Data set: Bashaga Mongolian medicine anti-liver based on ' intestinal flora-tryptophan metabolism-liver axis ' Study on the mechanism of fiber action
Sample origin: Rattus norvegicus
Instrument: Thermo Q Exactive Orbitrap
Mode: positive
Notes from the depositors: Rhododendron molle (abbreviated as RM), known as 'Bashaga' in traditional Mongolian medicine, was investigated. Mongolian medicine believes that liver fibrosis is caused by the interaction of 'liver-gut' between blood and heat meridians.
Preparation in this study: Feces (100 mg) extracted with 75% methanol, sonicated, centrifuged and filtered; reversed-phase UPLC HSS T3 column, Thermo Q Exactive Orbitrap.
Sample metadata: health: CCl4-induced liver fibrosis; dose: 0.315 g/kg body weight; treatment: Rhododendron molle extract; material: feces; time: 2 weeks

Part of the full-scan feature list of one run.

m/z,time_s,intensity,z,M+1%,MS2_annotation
163.1481,559,3.6e6,1,15,C12H19+
199.1692,559,3.4e6,1,14,
227.2004,559,3.3e6,-,-,
185.1536,559,3.3e6,-,-,
195.1744,559,3.3e6,1,15,
467.3124,559,3.2e6,1,28,
167.1430,559,3.1e6,-,-,
181.1586,559,3.0e6,1,16,
171.1379,559,3.0e6,-,-,
345.2372,559,3.0e6,-,-,
466.3050,559,2.9e6,-,-,
191.1793,559,2.9e6,1,21,
135.1169,559,2.8e6,1,15,
423.3617,561,9.1e7,1,33,
441.3723,561,5.8e7,1,33,
429.3183,561,1.1e7,-,-,
436.3394,561,1.1e7,-,-,
405.3513,561,7.5e6,1,31,
396.3469,561,6.5e6,1,28,C24H46NO3+
425.3411,563,8.8e6,1,34,
407.3305,563,3.2e6,1,34,
427.3567,565,3.7e7,1,31,
409.3461,565,3.4e7,1,31,C29H45O+
177.1638,565,7.3e6,1,14,
391.3355,565,4.3e6,1,34,
347.2941,565,2.9e6,1,25,C23H39O2+
441.3361,567,2.5e7,1,32,C29H45O3+
324.2894,567,1.4e7,1,20,
393.2994,567,6.3e6,1,23,C24H41O4+
423.3253,567,3.3e6,-,-,
607.4537,567,3.2e6,1,36,
365.3047,569,8.2e6,1,25,C23H41O3+
371.2942,576,7.9e6,1,27,C25H39O2+
299.2578,578,4.7e7,1,20,
253.2524,578,1.5e7,1,18,C17H33O+
281.2473,578,1.5e7,1,20,C18H33O2+
263.2368,578,1.0e7,1,19,
139.9879,578,9.2e6,-,-,
245.2262,578,4.2e6,1,22,C18H29+
396.2040,578,3.3e6,-,-,
321.2397,578,3.0e6,-,-,
411.3253,580,4.1e6,1,25,C28H43O2+
455.3338,584,5.2e7,1,26,C24H48NaO6+
355.2815,584,7.2e6,1,22,
776.5715,584,4.0e6,1,47,C38H82NO14+
177.1637,586,3.9e6,-,-,
229.1949,586,3.2e6,-,-,
441.3724,589,2.9e8,1,33,
423.3617,589,1.8e8,1,31,
405.3513,589,1.2e7,1,30,
217.1950,589,8.9e6,1,15,C16H25+
499.3237,589,8.8e6,-,-,
203.1794,589,7.1e6,1,14,C15H23+
221.1899,589,5.7e6,1,18,
189.1637,589,5.1e6,1,14,C14H21+
219.1742,589,5.1e6,1,18,
207.1743,589,5.1e6,1,17,
383.3305,589,4.8e6,1,28,C27H43O+
141.9834,589,4.8e6,-,-,
247.2054,589,4.7e6,1,15,C17H27O+
233.1898,589,4.3e6,-,-,C16H25O+
732.5455,589,3.9e6,1,38,
201.1637,589,3.2e6,-,-,
215.1794,589,3.1e6,-,-,
420.3104,589,3.1e6,1,25,
195.1744,589,2.9e6,-,-,
411.3617,589,2.8e6,1,36,
688.5195,591,5.9e6,1,38,
406.3314,591,4.0e6,-,-,
469.3287,593,5.9e6,1,28,
644.4936,593,5.5e6,1,35,
429.3361,593,4.6e6,1,28,C28H45O3+
437.3623,593,4.2e6,1,27,C27H49O4+
255.2317,593,3.4e6,-,-,
269.2473,595,7.9e6,1,19,
280.2633,595,5.1e6,1,19,
237.2212,595,4.2e6,1,17,
600.4675,597,4.4e6,1,31,C30H62O10 [M+NH4]+
391.3204,597,3.4e6,1,30,C25H43O3+
455.3517,597,3.2e6,1,32,
407.3152,599,1.3e7,1,28,C25H43O4+
556.4416,599,5.6e6,1,24,
568.4271,599,4.8e6,1,46,
512.4156,601,3.4e6,-,-,
263.2368,604,4.9e6,-,-,C18H31O+
337.2734,604,4.3e6,-,-,
468.3893,604,3.1e6,1,26,
425.3411,604,3.0e6,1,34,
300.2895,606,1.5e7,1,19,
379.3203,606,5.5e6,-,-,C24H43O3+
355.2839,606,4.5e6,-,-,
479.3130,610,4.7e6,1,32,C29H44NaO4+
409.3461,612,8.2e6,1,34,C29H45O+
279.2317,612,3.0e6,1,15,
439.3568,614,3.4e8,1,33,
421.3460,614,1.1e8,1,31,
506.3926,614,1.5e7,1,28,
245.1898,614,1.1e7,1,16,C17H25O+
381.3149,614,1.0e7,1,26,C27H41O+
219.1742,614,9.7e6,1,15,
